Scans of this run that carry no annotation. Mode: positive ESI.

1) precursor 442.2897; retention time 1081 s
70.0718	10
72.0827	68
86.0990	80
98.0538	16
99.0453	45
132.0984	34
166.1215	69
179.0813	5
184.1337	72
194.1160	22
212.1147	29
212.1249	100
212.1347	86
231.1559	48
231.1745	21
311.1993	52
442.2955	17

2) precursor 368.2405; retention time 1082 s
147.0691	4
149.0792	3
162.0904	10
164.1062	15
173.0741	3
180.1077	12
190.0965	6
200.1075	5
206.1234	7
216.1023	3
232.1375	7
244.1804	3
267.0665	8
279.0807	4
314.2090	6
332.2235	100
350.1529	5
350.2325	31

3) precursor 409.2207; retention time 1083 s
150.0275	3
193.0763	6
223.1158	14
236.1167	9
237.1186	11
248.1304	9
250.1162	7
351.2060	5
363.1989	3
363.2235	12
391.1935	6
391.2661	11
409.2243	100

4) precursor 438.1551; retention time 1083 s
145.0395	3
153.0652	2
177.0582	10
214.0850	8
223.1144	7
229.1082	2
244.0902	13
350.0995	3
350.1740	2
366.1670	14
392.1459	24
394.1718	12
438.1535	100

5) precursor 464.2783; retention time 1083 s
72.0851	1
129.0651	5
229.1669	3
252.1139	4
252.1304	14
255.1137	6
305.1470	4
351.1624	2
351.1793	8
351.1960	28
464.2761	100

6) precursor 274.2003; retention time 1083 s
69.0713	8
71.0508	10
72.0879	11
91.0580	14
95.0044	6
95.0489	5
107.0824	9
127.0623	6
133.0147	6
141.0762	8
153.0756	10
156.0813	10
167.9968	5
173.0478	16
175.1429	5
201.0454	100
203.1453	20
228.0939	6

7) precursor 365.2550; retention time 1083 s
79.0561	13
81.0685	18
91.0532	14
93.0691	9
129.0706	11
133.1051	56
145.1074	47
155.1037	36
275.1936	32
293.2023	100

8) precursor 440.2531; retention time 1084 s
187.0760	6
354.2183	20
366.1284	3
422.2209	9
440.2548	100

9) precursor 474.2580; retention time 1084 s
70.0626	2
86.0952	5
120.0823	8
166.1272	2
202.0957	7
212.1296	7
238.0871	8
246.1082	8
263.1415	32
274.1750	3
280.1485	11
324.1337	9
328.2597	19
430.1914	3
438.3377	3
456.3485	100
456.3780	7

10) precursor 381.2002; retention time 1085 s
79.0589	15
218.0974	24
229.1284	100
281.1841	55
303.2480	29
335.2195	61
337.1874	30

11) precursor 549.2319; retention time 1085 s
356.1306	27
531.2965	100

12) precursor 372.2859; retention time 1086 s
72.0825	20
73.0488	23
74.0499	11
86.0979	46
148.0668	8
160.1302	38
185.1629	61
207.9942	8
213.1590	30
249.9834	16
251.9690	36
259.1946	7
266.0264	10
266.9838	10
267.0001	28
267.9983	100
282.0456	8
356.0706	50

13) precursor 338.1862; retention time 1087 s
129.0579	2
130.0691	2
154.0691	1
180.0748	1
181.0703	2
193.0705	1
195.0906	14
197.0935	1
207.0847	2
208.0881	10
222.1018	53
223.1113	63
224.1169	6
236.1186	3
248.1216	3
265.0167	1
320.1784	2
338.1877	100

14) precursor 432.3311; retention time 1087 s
59.0776	3
70.0672	2
118.0856	100
167.0800	3
263.1345	51
332.1313	27
432.3274	95

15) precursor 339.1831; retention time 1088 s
55.0541	6
81.0729	10
91.0563	13
95.0482	8
168.0800	14
195.0914	37
196.0983	43
222.1017	26
223.1015	48
224.1089	100
293.0598	14

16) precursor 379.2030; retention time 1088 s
95.0854	14
228.9788	14
246.1225	30
247.1143	7
264.1222	100
264.1367	23
291.1434	61

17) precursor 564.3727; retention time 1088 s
70.0671	12
175.1475	3
181.1096	1
186.1457	3
199.1801	3
243.1729	38
272.1049	6
334.3097	39
352.3130	27
352.3427	5
370.3432	13
528.3482	11
546.3613	42
564.3723	100

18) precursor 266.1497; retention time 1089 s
66.0389	19
71.9521	7
107.0600	17
108.0675	19
109.0768	29
135.0530	3
202.1258	4
266.1537	100

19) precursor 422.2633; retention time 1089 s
98.9763	2
119.0541	4
149.0145	11
196.0949	56
247.1776	5
249.0816	3
263.1701	42
267.0733	8
291.1628	6
309.1724	100
309.1865	59

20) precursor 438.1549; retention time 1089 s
162.0885	24
178.0865	17
205.0870	36
216.1053	9
244.1014	79
367.1510	24
392.1564	37
394.1805	100

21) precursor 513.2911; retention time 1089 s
86.0965	100
160.1330	41
169.1310	26
203.0659	9
273.2130	32
354.1823	49
415.2071	53
495.1788	58

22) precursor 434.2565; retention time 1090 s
55.0585	17
77.0398	14
82.0775	3
93.0689	15
105.0745	36
149.0240	14
156.0848	5
204.1066	28
248.1050	6
254.0847	18
277.2202	26
295.2278	53
398.2340	100
398.2945	23
416.2395	31

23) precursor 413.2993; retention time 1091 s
70.0655	8
145.0591	6
169.0697	5
194.1142	5
253.1599	6
279.2329	6
301.1430	22
330.2433	39
348.2477	13
377.2734	14
395.1955	32
395.2864	100
395.3231	11

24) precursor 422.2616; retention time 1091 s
120.0789	4
127.1086	3
149.0198	4
166.0837	1
194.0798	1
196.0964	14
263.1786	4
309.1779	40
376.1265	6
422.2565	100

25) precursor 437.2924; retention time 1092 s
93.0713	15
124.0359	5
401.2432	14
437.2940	100

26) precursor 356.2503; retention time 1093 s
73.0472	3
95.0544	8
128.0528	2
154.0679	39
180.0854	3
181.0759	51
208.1857	3
209.0706	100
220.0608	9
237.0675	27
266.9894	14
267.9977	13
270.1216	3
296.8931	7

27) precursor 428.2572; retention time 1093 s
91.0589	3
234.1457	11
238.0685	11
244.1009	11
252.0795	8
308.0888	3
428.2583	100

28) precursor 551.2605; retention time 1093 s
140.0471	2
167.0610	30
185.0709	5
187.0074	2
195.0540	61
212.0831	61
259.0893	4
264.0846	6
266.0721	3
295.0963	3
295.1107	15
295.1293	14
323.1122	100
436.1926	45
436.2274	6
479.3354	8
551.2554	42

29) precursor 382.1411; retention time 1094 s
70.0686	33
116.0721	66
153.9933	65
158.1125	27
158.1270	11
171.0196	100
239.0832	20
295.1946	23
352.2435	16
364.2822	17
377.0546	17

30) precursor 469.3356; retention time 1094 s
70.0673	49
86.0958	32
86.1011	6
146.0679	4
146.1183	18
159.0823	6
183.1502	71
211.1435	85
253.0530	8
257.1948	19
259.1986	16
324.2097	21
324.2369	30
344.2664	12
356.2201	29
356.2562	78
377.2012	3
469.3298	100

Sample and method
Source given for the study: vinegar
MS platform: Agilent 5977B,  TripleTOF5600
Run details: material: commercial vinegar
Project: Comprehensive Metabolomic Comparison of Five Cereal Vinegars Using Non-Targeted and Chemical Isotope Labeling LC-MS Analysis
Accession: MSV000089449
